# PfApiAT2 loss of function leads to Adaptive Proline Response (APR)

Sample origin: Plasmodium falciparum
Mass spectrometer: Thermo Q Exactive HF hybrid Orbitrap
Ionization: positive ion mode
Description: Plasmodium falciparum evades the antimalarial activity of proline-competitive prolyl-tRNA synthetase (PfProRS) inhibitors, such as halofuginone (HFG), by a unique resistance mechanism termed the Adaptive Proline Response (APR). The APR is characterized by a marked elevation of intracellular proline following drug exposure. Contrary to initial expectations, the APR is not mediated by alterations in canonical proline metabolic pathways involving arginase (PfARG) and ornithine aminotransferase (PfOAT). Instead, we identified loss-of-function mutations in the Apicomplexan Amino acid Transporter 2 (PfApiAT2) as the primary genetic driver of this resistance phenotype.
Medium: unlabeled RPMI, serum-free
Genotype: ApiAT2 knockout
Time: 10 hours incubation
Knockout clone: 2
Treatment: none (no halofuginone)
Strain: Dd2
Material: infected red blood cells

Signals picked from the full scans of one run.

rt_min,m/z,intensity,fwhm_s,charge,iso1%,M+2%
8.05,159.030,5.3e5,37,-,-,-
8.05,312.195,4.6e5,5,-,-,-
8.05,238.688,4.4e5,5,-,-,-
8.05,239.529,4.1e5,4,-,-,-
8.05,215.089,3.0e5,11,-,-,-
8.06,715.302,1.0e6,2,1,22,-
8.06,76.039,8.4e5,1,-,-,-
8.06,99.091,6.8e5,2,-,-,-
8.06,177.087,6.6e5,3,-,-,-
8.06,87.055,6.3e5,6,-,-,-
8.06,131.118,5.6e5,3,-,-,-
8.06,152.036,3.2e5,4,-,-,-
8.06,753.257,1.7e6,3,1,34,29
8.06,371.158,8.9e5,2,-,-,-
8.06,81.919,4.5e5,3,-,-,-
8.06,468.344,2.9e5,4,-,-,-
8.07,759.265,2.2e6,4,-,-,-
8.07,84.081,1.1e6,2,-,-,-
8.07,263.092,6.1e5,6,-,-,-
8.07,522.172,5.6e5,6,-,-,-
8.07,586.168,4.7e5,4,-,-,-
8.08,207.097,2.9e5,5,-,-,-
8.09,102.128,1.3e6,2,-,-,-
8.09,521.168,2.3e6,6,-,-,-
8.09,469.196,1.3e6,3,1,21,-
8.09,483.212,1.2e6,2,-,-,-
8.09,781.247,5.2e5,5,-,-,-
8.09,261.102,4.0e5,2,-,-,-
8.09,116.034,8.6e5,9,-,-,-
8.10,134.117,1.1e6,4,-,-,-
8.10,88.039,8.1e5,6,-,-,-
8.10,106.086,5.4e5,4,-,-,-
8.10,74.024,4.0e5,9,-,-,-
8.10,155.042,1.1e6,6,-,-,-
8.10,543.150,9.6e5,2,-,-,-
8.10,343.160,7.0e5,3,-,-,-
8.10,559.123,5.4e5,2,-,-,-
8.10,575.097,2.7e5,2,-,-,-
8.11,118.065,8.7e5,35,1,9,-
8.11,177.024,5.3e5,3,-,-,-
8.11,272.160,4.8e5,3,-,-,-
8.11,301.041,4.5e5,3,-,-,-
8.11,171.016,2.7e5,2,-,-,-
8.11,434.130,4.7e5,2,-,-,-
8.11,232.129,3.0e5,3,-,-,-
8.12,190.024,1.6e6,3,-,-,-
8.12,168.042,6.4e5,2,-,-,-
8.12,356.363,4.1e5,4,1,20,-
8.12,303.129,2.8e5,2,-,-,-
8.12,325.110,2.7e5,2,-,-,-
8.13,426.122,2.8e5,2,-,-,-
8.13,102.128,1.7e6,3,-,-,-
8.13,275.061,1.2e6,3,1,14,-
8.13,70.065,1.2e6,2,-,-,-
8.13,291.035,5.2e5,3,-,-,-
8.13,214.098,2.8e5,7,-,-,-
8.14,269.053,1.0e6,3,1,11,-
8.14,246.144,5.4e5,4,1,15,-
8.15,232.154,2.4e6,4,1,15,-
8.15,117.074,1.4e6,1,-,-,-
8.15,302.134,1.3e6,3,1,20,-
8.15,199.069,3.0e5,3,-,-,-
8.15,214.079,3.0e5,4,-,-,-
8.15,70.065,3.2e6,1,1,8,-
8.15,284.100,5.4e5,3,1,16,-
8.15,268.126,4.6e5,4,-,-,-
8.16,177.087,4.0e5,5,-,-,-
8.16,505.193,3.7e5,4,1,33,-
8.16,483.211,2.5e6,3,1,20,3
8.16,101.071,4.7e5,4,-,-,-
8.17,130.159,2.8e6,2,-,-,-
8.17,285.066,4.0e5,3,-,-,-
8.17,566.308,3.3e5,5,1,32,-
8.17,160.034,8.1e5,1,-,-,-
8.17,152.032,6.8e5,5,-,-,-
8.17,246.110,6.2e5,3,-,-,-
8.18,316.150,1.9e6,3,1,15,-
8.18,289.077,1.3e6,5,1,14,-
8.18,151.048,9.1e5,5,-,-,-
8.18,230.113,8.3e5,3,-,-,-
8.18,84.044,7.3e5,4,-,-,-
8.18,354.169,6.7e5,3,-,-,-
8.18,305.050,6.2e5,4,-,-,-
8.18,200.128,5.1e5,3,-,-,-
8.18,252.095,4.5e5,4,-,-,-
8.18,207.014,4.3e5,4,-,-,-
8.18,297.155,3.6e5,3,-,-,-
8.18,338.131,3.1e5,2,-,-,-
8.18,205.082,3.2e6,4,1,7,-
8.18,268.069,9.4e5,3,-,-,-
8.18,123.081,4.0e5,14,-,-,-
8.19,191.040,1.0e6,6,-,-,-
8.19,227.064,9.3e5,5,-,-,-
8.19,187.071,5.3e5,3,-,-,-
8.19,146.165,4.0e5,3,-,-,-
8.19,167.021,3.0e5,4,-,-,-
8.19,186.213,2.8e5,9,-,-,-
8.20,127.050,5.1e5,3,-,-,-
8.22,332.075,6.4e5,5,-,-,-
8.22,191.982,4.0e5,4,-,-,-
8.22,249.184,2.7e5,1,-,-,-
8.23,178.009,7.3e5,12,-,-,-
8.23,104.107,5.9e5,5,-,-,-
8.23,158.922,4.8e5,5,-,-,-
8.23,262.906,4.3e5,5,-,-,-
8.23,180.904,4.3e5,7,-,-,-
8.23,142.948,2.2e6,8,-,-,-
8.24,258.011,7.5e5,3,-,-,-
8.24,164.930,7.8e5,8,-,-,-
8.24,279.993,7.0e5,3,-,-,-
8.24,275.097,3.2e5,4,-,-,-
8.25,154.026,1.6e6,4,-,-,-
8.25,315.053,3.2e5,3,-,-,-
8.25,313.053,6.7e5,3,-,-,-
8.25,236.071,5.3e5,5,-,-,-
8.25,227.102,3.6e5,4,-,-,-
8.25,446.080,3.3e5,3,-,-,-
8.26,117.068,2.7e6,5,1,7,-
8.26,249.108,1.7e6,5,1,12,-
8.26,434.124,9.5e5,3,-,-,-
8.26,271.090,5.5e5,3,-,-,-
8.26,365.066,4.8e5,3,-,-,-
8.26,417.038,4.6e5,3,-,-,-
8.26,412.142,3.9e5,3,-,-,-
8.26,309.035,3.8e5,3,-,-,-
8.26,285.334,3.2e5,19,-,-,-
8.27,407.110,3.4e5,2,-,-,-
8.27,214.100,2.9e5,3,-,-,-
8.27,163.071,2.8e5,5,-,-,-
8.28,203.139,2.6e6,3,1,15,-
8.28,385.128,1.3e6,4,1,16,-
8.28,368.116,6.5e5,3,-,-,-
8.29,231.071,2.4e6,5,-,-,-
8.29,118.086,6.0e5,19,-,-,-
8.29,130.159,3.2e6,1,-,-,-
8.31,214.079,3.2e5,14,-,-,-
8.31,234.108,5.6e5,3,-,-,-
8.32,249.173,1.2e6,7,-,-,-
8.32,247.045,8.0e5,4,-,-,-
8.32,188.105,1.3e6,3,1,9,-
8.32,247.156,8.3e5,7,-,-,-
8.32,417.171,6.8e5,3,-,-,-
8.33,439.153,6.3e5,3,-,-,-
8.33,395.189,4.5e5,2,-,-,-
8.33,186.112,1.3e6,4,-,-,-
8.34,123.081,5.7e5,1,-,-,-
8.35,102.128,2.2e6,6,-,-,-
8.35,230.096,6.1e5,3,-,-,-
8.35,206.140,1.7e6,8,-,-,-
8.35,165.113,6.5e5,7,-,-,-
8.35,268.051,6.3e5,2,-,-,-
8.35,125.084,4.2e5,7,-,-,-
8.35,306.129,3.1e5,5,-,-,-
8.36,186.213,4.0e5,6,-,-,-
8.36,215.088,2.7e5,10,-,-,-
8.38,214.100,2.9e5,3,-,-,-
8.38,190.107,1.1e6,3,1,12,-
8.39,103.987,5.9e5,2,-,-,-
8.39,72.081,3.3e5,5,-,-,-
8.39,248.124,3.3e5,3,-,-,-
8.39,293.207,3.2e5,3,-,-,-
8.39,130.159,3.2e6,5,-,-,-
8.39,324.058,5.3e5,4,-,-,-
8.40,126.128,2.9e5,27,-,-,-
8.41,207.206,3.3e5,4,-,-,-
8.42,243.183,2.6e6,4,1,15,32
8.42,133.061,3.2e5,3,-,-,-
8.42,214.079,3.0e5,5,-,-,-
8.42,423.317,2.9e5,2,-,-,-
8.43,105.104,2.2e6,5,1,10,-
8.43,239.100,5.3e5,4,-,-,-
8.43,302.134,2.5e6,4,1,17,-
8.43,329.181,5.5e5,4,-,-,-
8.43,152.022,3.4e5,6,-,-,-
8.44,324.116,3.4e5,4,-,-,-
8.45,133.074,1.2e6,4,-,-,-
8.45,70.065,7.9e5,2,-,-,-
8.46,136.048,2.2e6,3,-,-,-
8.46,263.146,1.8e6,3,1,12,-
8.46,90.055,1.3e6,4,-,-,-
8.46,114.066,5.3e5,4,-,-,-
8.46,285.128,3.8e5,3,-,-,-
8.46,176.041,3.0e5,4,-,-,-
8.46,343.197,1.6e6,3,1,16,-
8.46,318.165,5.3e5,3,-,-,-
8.47,104.112,1.5e6,2,-,-,-
8.47,191.125,3.1e5,4,-,-,-
8.49,70.065,6.7e5,3,-,-,-
8.49,156.029,3.9e5,2,-,-,-
8.49,186.213,4.2e5,5,-,-,-
8.50,253.121,3.4e5,4,-,-,-
8.50,173.056,1.1e6,5,1,8,-
8.50,123.081,6.3e5,12,-,-,-
8.50,139.988,3.5e5,9,-,-,-
8.51,213.048,1.4e6,5,1,11,-
8.51,105.111,2.2e6,2,-,-,-
8.51,156.029,6.1e5,3,-,-,-
8.51,235.030,4.1e5,5,-,-,-
8.52,146.165,1.2e6,5,-,-,-
8.52,192.069,3.9e5,5,-,-,-
